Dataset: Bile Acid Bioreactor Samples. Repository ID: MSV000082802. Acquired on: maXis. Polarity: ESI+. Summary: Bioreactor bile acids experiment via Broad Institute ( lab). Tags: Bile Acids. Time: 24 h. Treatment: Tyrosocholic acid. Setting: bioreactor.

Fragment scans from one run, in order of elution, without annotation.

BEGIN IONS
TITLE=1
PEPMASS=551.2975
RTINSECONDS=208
438.238 34
437.733 73
409.244 34
327.209 96
326.208 999
325.189 35
316.188 41
308.196 45
229.154 147
228.132 179
222.122 40
216.140 56
215.141 248
213.122 31
201.142 77
200.138 485
186.124 69
183.115 34
155.119 52
END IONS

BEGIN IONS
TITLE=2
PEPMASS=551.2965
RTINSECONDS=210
537.306 42
438.236 33
437.737 43
327.211 118
326.207 999
325.188 32
308.196 42
248.113 51
247.112 135
244.127 35
229.155 137
229.114 36
228.133 96
216.142 39
215.138 260
213.125 53
201.124 97
200.139 392
183.115 55
155.114 30
155.082 82
END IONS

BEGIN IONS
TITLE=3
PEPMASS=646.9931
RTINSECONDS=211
644.339 162
644.009 495
531.289 93
527.270 83
500.237 88
429.221 292
428.215 999
419.710 104
411.182 84
410.210 88
395.227 122
342.175 91
332.166 174
331.159 621
326.206 140
323.172 502
314.135 110
295.176 110
286.177 83
284.123 104
245.130 176
244.127 144
234.109 123
231.099 171
230.113 250
229.155 165
229.100 200
226.118 254
217.076 89
213.145 87
212.144 125
195.115 189
147.073 99
120.078 155
116.072 135
110.073 113
END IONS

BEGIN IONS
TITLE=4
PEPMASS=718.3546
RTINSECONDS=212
716.381 91
489.267 75
470.267 65
415.224 83
378.171 78
375.165 65
360.194 170
344.181 126
342.183 137
341.183 999
326.207 148
321.125 77
284.121 93
245.134 142
244.129 370
244.092 77
231.118 136
229.154 189
227.100 101
226.121 71
218.129 63
217.125 140
215.144 117
212.138 65
212.109 71
211.143 220
203.123 99
200.141 73
186.121 116
183.151 108
182.050 69
173.090 66
155.080 95
147.077 117
143.119 67
120.081 150
END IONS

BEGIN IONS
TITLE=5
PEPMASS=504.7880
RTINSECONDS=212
468.247 147
438.273 60
339.203 137
325.186 74
292.127 30
231.116 120
230.114 999
229.155 89
229.098 45
226.119 176
216.140 35
215.140 109
213.087 194
198.123 33
197.129 67
169.131 55
155.081 40
133.061 40
END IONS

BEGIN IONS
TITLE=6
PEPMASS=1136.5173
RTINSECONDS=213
1136.522 999
1117.226 34
1116.494 36
1041.539 48
1039.546 96
1038.558 45
970.309 39
924.418 149
923.432 296
825.440 76
754.346 39
711.271 32
710.404 40
709.381 87
697.373 34
695.359 35
677.316 36
659.390 37
644.347 34
643.323 37
610.338 138
610.300 118
553.334 54
541.251 39
497.279 42
496.273 52
397.207 39
332.148 35
330.200 35
326.204 33
284.125 52
276.186 32
244.118 49
229.157 34
END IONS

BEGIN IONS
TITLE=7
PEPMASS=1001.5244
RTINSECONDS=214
1001.526 999
838.458 62
789.392 68
788.403 137
787.395 305
732.419 68
731.377 169
730.375 360
711.412 58
710.424 164
702.372 123
618.295 130
617.285 221
589.289 64
583.371 56
582.365 96
581.369 493
550.276 47
527.291 46
473.272 51
439.275 68
428.210 64
422.170 56
421.174 115
385.244 100
367.231 67
341.175 74
326.211 74
326.164 60
314.175 65
310.214 89
292.134 87
280.163 65
263.134 53
258.102 53
229.155 48
END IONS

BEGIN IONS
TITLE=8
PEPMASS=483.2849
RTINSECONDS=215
436.176 51
421.306 52
409.259 86
409.219 57
391.240 74
382.255 56
345.716 55
341.091 56
330.007 53
329.125 50
316.187 97
308.197 149
294.183 58
280.201 61
279.138 68
253.175 68
230.114 53
228.100 68
216.140 78
215.139 999
214.129 54
213.122 72
212.142 71
212.099 57
211.142 209
209.098 57
185.170 50
183.144 186
182.094 62
169.137 76
155.079 73
148.061 97
136.074 51
116.074 101
110.067 66
100.076 49
END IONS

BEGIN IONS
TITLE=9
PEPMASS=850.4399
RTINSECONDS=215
850.443 999
848.407 105
834.440 82
833.423 151
622.344 335
621.333 650
606.317 171
594.344 200
593.346 315
508.246 85
491.246 78
440.256 102
428.215 130
411.202 196
394.183 78
377.222 163
361.200 85
360.179 81
349.243 84
316.192 121
300.190 79
279.132 88
258.130 96
257.128 631
246.136 93
245.127 131
244.132 200
230.115 901
230.080 78
229.148 191
229.130 192
217.130 96
211.147 98
201.138 156
185.165 92
136.076 80
END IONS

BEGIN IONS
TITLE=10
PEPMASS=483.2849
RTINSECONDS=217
481.208 42
446.210 49
440.246 43
421.278 61
411.230 46
409.236 116
391.228 81
355.208 41
338.109 50
326.203 42
316.185 61
312.187 43
308.199 114
258.104 52
257.143 56
255.110 41
254.141 49
244.164 55
244.127 67
233.135 60
230.150 60
230.116 65
226.124 46
217.138 52
216.140 94
215.140 999
212.146 93
211.146 116
211.123 42
195.111 65
183.149 167
169.127 56
167.073 44
138.126 43
126.052 43
86.097 93
END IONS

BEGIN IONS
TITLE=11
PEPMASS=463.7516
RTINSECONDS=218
458.280 45
456.265 51
455.262 205
442.249 42
441.247 126
427.270 87
375.244 51
358.211 77
356.163 56
355.162 55
343.181 39
342.178 209
315.163 34
314.183 56
312.180 36
294.185 70
247.119 77
246.119 156
245.114 999
244.129 32
227.099 119
218.137 50
217.135 156
211.147 30
209.089 78
199.107 34
197.128 238
195.115 49
181.098 42
170.134 56
169.131 136
167.116 41
148.059 81
126.052 46
END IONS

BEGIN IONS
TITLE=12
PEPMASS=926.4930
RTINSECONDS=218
926.496 999
829.420 33
828.438 41
827.435 72
779.447 26
730.397 32
684.406 33
683.393 183
682.391 754
665.372 39
655.389 55
654.397 54
588.303 30
584.327 54
583.326 52
555.341 58
554.328 136
526.333 26
486.271 138
456.275 29
455.266 66
442.257 28
441.251 100
373.175 154
356.147 71
355.155 68
342.178 52
341.183 38
314.182 34
312.197 26
294.181 70
245.113 117
230.109 76
197.129 129
183.151 30
169.137 83
END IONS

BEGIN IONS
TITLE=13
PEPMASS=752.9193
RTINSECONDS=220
751.364 413
689.427 63
655.372 69
654.365 257
653.362 960
639.351 60
638.349 135
637.336 40
636.345 157
635.357 222
626.370 32
625.364 46
588.305 119
581.377 36
545.293 55
540.273 43
525.297 35
522.269 79
489.233 150
454.252 57
453.243 189
428.212 44
426.237 41
425.251 58
392.185 67
358.195 35
344.180 83
340.163 84
326.170 41
316.187 139
263.137 80
230.112 203
226.118 39
216.145 115
215.140 999
201.122 35
END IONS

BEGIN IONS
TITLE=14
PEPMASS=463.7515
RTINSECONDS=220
456.265 57
455.267 148
441.254 44
427.266 82
414.249 41
375.238 36
359.212 47
358.214 102
343.184 41
342.176 209
330.212 41
306.142 47
294.181 50
263.136 59
246.117 126
245.114 999
234.170 41
229.152 95
227.100 60
217.128 89
215.135 37
209.096 33
201.134 40
199.111 41
197.129 135
195.113 52
188.071 47
175.122 53
169.132 70
148.062 95
147.074 45
120.079 94
116.075 37
110.070 32
101.071 39
86.093 55
END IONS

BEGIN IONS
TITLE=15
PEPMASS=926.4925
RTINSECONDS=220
926.497 999
828.449 59
827.429 90
731.367 63
730.382 57
684.392 59
683.395 318
682.391 768
664.391 61
654.409 68
607.310 61
584.312 59
583.324 105
571.353 87
555.336 63
554.333 175
550.286 80
487.274 51
480.310 51
441.250 56
437.207 91
385.251 72
373.167 165
360.187 57
357.157 55
342.176 67
316.191 58
245.114 103
244.128 58
230.115 121
215.141 61
213.092 76
197.124 77
170.141 49
169.135 140
148.064 91
END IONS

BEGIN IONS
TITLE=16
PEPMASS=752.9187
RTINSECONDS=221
751.362 253
689.435 82
655.364 55
654.362 231
653.360 634
638.352 139
637.325 45
636.342 114
635.349 174
625.369 50
588.305 51
545.289 63
540.277 68
522.270 39
489.240 63
453.245 158
428.209 31
426.237 33
357.183 37
344.182 81
340.160 66
331.160 62
326.172 31
316.187 165
263.139 49
244.130 47
230.114 114
229.154 37
226.116 52
216.141 95
215.139 999
END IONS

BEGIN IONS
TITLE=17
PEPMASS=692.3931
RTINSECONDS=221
690.444 49
689.436 67
479.270 78
478.267 281
461.291 66
439.290 48
422.250 61
421.249 246
394.253 73
393.250 389
385.243 89
308.158 109
281.170 68
280.168 234
272.160 470
263.099 52
254.153 55
252.152 51
251.151 164
245.131 49
244.130 228
230.161 102
229.155 495
226.153 48
223.151 69
216.142 175
215.139 999
211.146 83
209.094 87
197.128 49
185.164 53
183.149 64
181.098 51
155.082 199
127.087 73
110.074 56
END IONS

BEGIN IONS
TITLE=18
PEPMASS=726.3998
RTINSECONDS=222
724.413 110
628.356 49
481.291 65
480.279 170
429.218 55
428.220 92
399.236 111
398.226 256
370.245 56
366.220 95
365.221 234
339.210 47
337.223 202
329.183 97
323.170 69
286.152 68
285.145 414
278.142 49
268.164 58
257.148 117
252.136 58
245.128 122
244.130 99
240.172 53
234.106 56
231.118 181
230.113 999
229.154 169
226.118 47
215.139 152
211.144 67
183.147 54
130.049 47
128.108 74
120.082 57
115.089 52
END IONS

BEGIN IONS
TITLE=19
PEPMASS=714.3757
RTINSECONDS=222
714.378 999
712.414 31
696.318 18
617.305 32
616.321 41
615.311 124
508.711 18
506.294 20
488.191 27
481.280 18
425.194 18
407.225 26
390.137 19
326.215 21
313.170 24
286.178 25
284.126 20
273.163 23
270.147 20
261.119 31
245.121 23
233.125 24
230.111 34
229.156 79
217.143 41
215.146 34
213.131 26
212.099 18
211.142 34
201.120 17
199.110 26
156.088 17
155.081 38
134.070 20
132.105 17
116.071 23
END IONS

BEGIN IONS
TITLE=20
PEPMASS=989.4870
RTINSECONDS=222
989.490 225
985.514 33
761.347 64
588.303 40
551.255 53
550.253 102
530.304 82
523.266 30
522.251 54
442.247 36
441.257 229
440.249 999
437.167 48
428.210 34
288.151 32
230.162 59
230.118 66
229.156 410
225.073 30
214.124 32
212.105 75
END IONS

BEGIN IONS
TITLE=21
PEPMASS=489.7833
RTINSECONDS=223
485.312 51
455.248 44
454.245 108
453.250 173
425.252 86
341.153 45
340.162 484
327.213 78
326.206 570
312.163 95
271.102 59
247.154 70
244.128 36
243.119 51
230.157 41
230.112 44
230.045 37
229.154 999
226.118 177
213.128 39
211.150 87
202.123 46
201.124 64
200.155 42
198.128 44
183.157 54
173.128 511
169.125 37
150.098 42
134.069 56
133.089 48
129.101 45
116.071 156
115.087 44
98.061 38
86.095 50
END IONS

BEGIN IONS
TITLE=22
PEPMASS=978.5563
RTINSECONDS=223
978.555 365
976.487 113
975.476 124
778.446 113
655.359 42
654.356 187
653.360 459
650.274 78
636.336 120
635.351 75
625.364 71
581.352 75
540.285 80
530.302 156
505.219 41
485.292 41
453.247 41
440.259 39
428.214 52
427.240 43
416.212 61
415.222 164
397.211 44
357.188 41
340.167 56
329.183 46
327.207 253
326.207 999
244.129 66
230.155 74
230.113 84
229.152 157
215.144 39
213.096 42
211.142 44
206.091 51
END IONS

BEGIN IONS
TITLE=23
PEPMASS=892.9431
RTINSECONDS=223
890.374 44
852.454 55
713.448 52
707.326 48
695.335 47
684.361 115
614.320 48
605.237 63
575.286 100
563.286 46
553.263 57
552.279 93
543.290 45
531.287 53
530.299 360
527.278 49
429.219 230
428.217 999
427.271 56
410.194 45
384.258 46
371.040 45
365.147 46
331.161 139
326.205 85
323.167 133
244.133 52
229.156 184
203.102 46
186.127 47
141.052 60
86.094 94
END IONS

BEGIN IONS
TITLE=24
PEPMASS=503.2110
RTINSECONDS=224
453.246 37
337.224 66
328.158 48
301.194 35
257.096 37
255.153 52
243.145 39
233.134 100
230.104 224
229.155 150
229.096 999
227.106 40
226.119 44
223.113 49
214.086 38
213.089 61
212.106 43
200.130 36
188.070 103
185.076 66
184.146 39
184.077 556
183.144 45
183.092 370
181.098 51
173.127 54
167.116 36
155.079 107
146.060 63
136.073 64
130.064 192
120.084 37
116.070 35
115.086 57
110.075 51
94.978 36
END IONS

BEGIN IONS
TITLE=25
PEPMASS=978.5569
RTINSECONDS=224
978.565 402
976.499 130
975.481 286
779.462 75
778.448 103
751.395 49
699.372 51
655.357 57
654.361 386
653.359 608
652.298 52
650.281 135
636.341 153
635.338 93
625.366 53
594.315 49
552.277 84
545.304 48
540.277 52
530.296 207
522.269 81
453.245 139
439.284 72
428.211 75
415.209 75
356.181 49
344.177 73
327.209 150
326.207 999
244.134 89
232.118 53
230.114 48
229.156 335
227.122 56
226.120 80
206.093 54
END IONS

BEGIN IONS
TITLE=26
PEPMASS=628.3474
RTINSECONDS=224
628.356 53
530.297 81
399.208 41
384.230 240
383.229 999
365.221 85
340.130 90
337.220 114
326.207 31
287.180 56
286.174 483
270.142 76
268.166 40
252.131 77
246.131 44
245.129 239
240.172 51
230.157 168
230.110 48
229.154 971
217.136 270
215.138 40
199.102 49
183.149 44
156.086 45
155.082 135
127.085 55
END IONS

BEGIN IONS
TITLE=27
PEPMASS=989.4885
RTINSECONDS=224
989.496 222
987.530 64
936.421 55
878.399 81
656.263 56
653.365 51
619.286 60
618.287 221
590.289 91
551.260 64
550.247 86
540.738 51
531.333 76
530.297 105
523.202 55
505.197 54
441.257 169
440.247 999
437.163 92
428.211 81
399.218 57
376.180 252
364.219 51
343.204 75
341.187 58
330.158 55
285.195 61
261.126 138
245.118 129
244.125 99
230.159 75
230.118 107
229.152 289
215.136 64
186.124 58
185.091 50
END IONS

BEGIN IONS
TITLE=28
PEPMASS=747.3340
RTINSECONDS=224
747.345 999
745.413 109
743.428 142
639.357 74
493.278 78
489.307 96
488.283 153
428.215 155
392.236 94
363.172 74
358.116 207
357.217 93
357.112 327
342.178 88
341.194 108
329.171 78
312.191 149
270.134 71
260.055 164
246.166 76
245.168 270
245.124 171
244.167 902
244.133 124
230.112 129
229.156 104
226.156 199
217.088 84
215.142 230
214.131 82
213.124 951
183.153 96
167.083 76
147.115 80
129.101 85
116.072 76
END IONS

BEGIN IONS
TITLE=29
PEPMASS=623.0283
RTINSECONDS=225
623.032 957
559.025 34
558.014 326
541.009 86
540.005 999
478.991 45
477.989 402
475.995 200
457.983 73
455.986 197
416.968 34
415.971 163
413.975 132
395.967 37
393.970 198
383.228 65
373.968 47
360.194 73
351.962 78
333.948 36
331.952 117
329.954 36
290.926 37
289.944 89
263.139 105
245.128 203
235.144 39
229.155 88
218.138 38
217.134 270
155.083 49
136.076 51
116.070 50
END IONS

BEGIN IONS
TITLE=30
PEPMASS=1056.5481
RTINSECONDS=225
1056.559 999
965.701 53
937.428 50
926.460 63
925.461 126
844.444 255
843.443 613
840.429 65
839.430 66
838.437 173
756.457 74
709.400 124
694.371 63
679.366 47
626.318 47
625.319 89
612.316 57
611.308 67
610.306 125
601.284 56
594.219 60
552.302 91
542.295 77
531.301 101
530.298 133
497.237 64
496.267 81
488.245 57
397.204 123
370.196 65
351.203 50
349.180 81
301.157 56
284.123 88
230.113 90
229.154 139
END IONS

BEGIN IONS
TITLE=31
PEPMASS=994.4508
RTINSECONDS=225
994.459 343
880.401 42
879.400 116
878.416 62
716.320 32
637.338 33
636.328 52
621.275 41
620.276 195
619.273 553
618.286 273
603.266 32
602.253 64
601.266 108
591.270 83
590.304 50
584.234 66
573.290 35
556.225 34
506.192 83
505.206 122
490.275 56
489.269 154
478.188 31
477.205 32
377.192 264
376.186 999
359.120 78
358.132 36
279.134 49
262.128 88
261.124 386
233.130 125
230.112 57
229.155 47
END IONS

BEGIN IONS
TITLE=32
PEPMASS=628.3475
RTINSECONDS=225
628.354 86
531.305 41
530.299 80
468.264 33
399.205 61
385.236 46
384.233 179
383.227 999
365.227 45
342.186 35
337.220 76
326.205 43
302.149 39
287.178 57
286.176 438
284.130 33
270.144 77
268.165 51
257.129 33
252.134 33
245.129 237
240.172 49
230.158 141
230.113 59
229.155 966
218.138 32
217.134 381
215.139 70
186.123 36
183.149 65
155.082 191
127.088 46
120.081 36
END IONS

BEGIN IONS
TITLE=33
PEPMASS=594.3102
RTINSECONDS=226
584.333 80
583.323 171
455.266 154
427.228 62
365.215 70
360.199 74
356.150 53
349.152 55
343.180 59
342.183 61
337.214 70
326.242 56
326.207 116
318.147 77
317.141 107
307.162 106
272.131 59
250.031 55
246.118 286
245.114 999
244.175 51
244.133 74
242.149 56
235.143 91
232.121 51
230.115 154
229.156 71
228.133 86
215.138 238
213.131 65
213.066 99
185.048 54
183.152 96
180.109 56
129.101 91
86.093 50
END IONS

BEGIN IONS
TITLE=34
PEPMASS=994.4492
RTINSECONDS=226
994.460 303
990.496 40
880.387 69
879.384 161
878.398 59
636.347 36
621.270 45
620.274 188
619.272 616
618.286 275
602.262 85
601.261 112
591.277 135
590.294 38
584.234 64
573.261 42
521.274 33
507.194 39
506.195 141
505.197 147
504.242 37
490.279 57
489.269 121
478.201 31
378.193 49
377.191 293
376.187 999
359.121 65
358.140 42
341.108 37
262.128 57
261.123 497
244.096 42
233.126 62
226.115 43
END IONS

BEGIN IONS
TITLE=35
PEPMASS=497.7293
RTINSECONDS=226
462.180 84
453.245 178
359.123 150
358.131 101
354.178 106
344.148 80
337.223 94
328.116 89
327.134 83
326.205 266
313.114 87
289.128 92
279.129 109
262.106 131
261.124 279
248.088 80
245.110 124
244.092 173
233.130 473
231.059 81
230.163 82
229.157 259
217.080 85
213.116 81
211.136 110
184.070 113
183.153 142
173.127 80
171.157 101
169.134 93
144.106 78
137.077 77
136.077 452
120.079 187
116.071 999
86.099 110
END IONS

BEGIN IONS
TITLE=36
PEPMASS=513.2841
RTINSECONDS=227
486.268 47
473.289 33
472.295 49
456.267 62
455.263 142
427.268 34
358.210 38
343.183 38
342.181 142
246.116 80
245.114 999
227.105 40
217.133 53
199.143 102
199.108 31
195.115 48
171.149 296
148.060 34
120.082 40
101.073 34
END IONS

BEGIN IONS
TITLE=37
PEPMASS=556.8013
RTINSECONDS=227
399.195 51
365.222 208
360.189 114
337.224 120
313.201 34
263.136 95
252.141 32
246.133 41
245.124 57
244.132 32
235.144 39
231.129 38
230.113 999
229.155 63
217.134 84
213.089 101
212.100 32
199.108 46
183.149 87
155.087 61
136.076 42
116.071 55
END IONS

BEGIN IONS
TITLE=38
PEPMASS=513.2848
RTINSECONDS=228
486.271 51
472.290 99
456.270 52
455.265 200
427.269 64
358.212 39
342.182 145
246.117 109
245.113 999
227.104 52
217.133 46
209.093 36
199.144 115
171.149 243
120.080 51
END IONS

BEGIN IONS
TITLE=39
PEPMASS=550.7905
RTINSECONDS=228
399.201 60
365.217 209
360.189 39
338.223 52
337.223 181
263.141 76
252.136 45
245.130 89
235.143 183
231.117 80
230.114 999
217.134 57
213.087 68
183.148 64
155.084 34
136.076 96
133.061 42
END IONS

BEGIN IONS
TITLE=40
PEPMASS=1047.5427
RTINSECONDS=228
1047.543 999
1038.929 20
995.425 20
978.532 18
879.377 30
878.368 21
706.341 29
658.347 22
591.367 20
555.011 18
471.216 20
470.257 18
428.212 40
393.185 19
376.188 23
341.174 30
330.186 34
326.210 33
283.144 18
230.154 18
230.115 39
229.163 21
215.133 23
89.060 48
END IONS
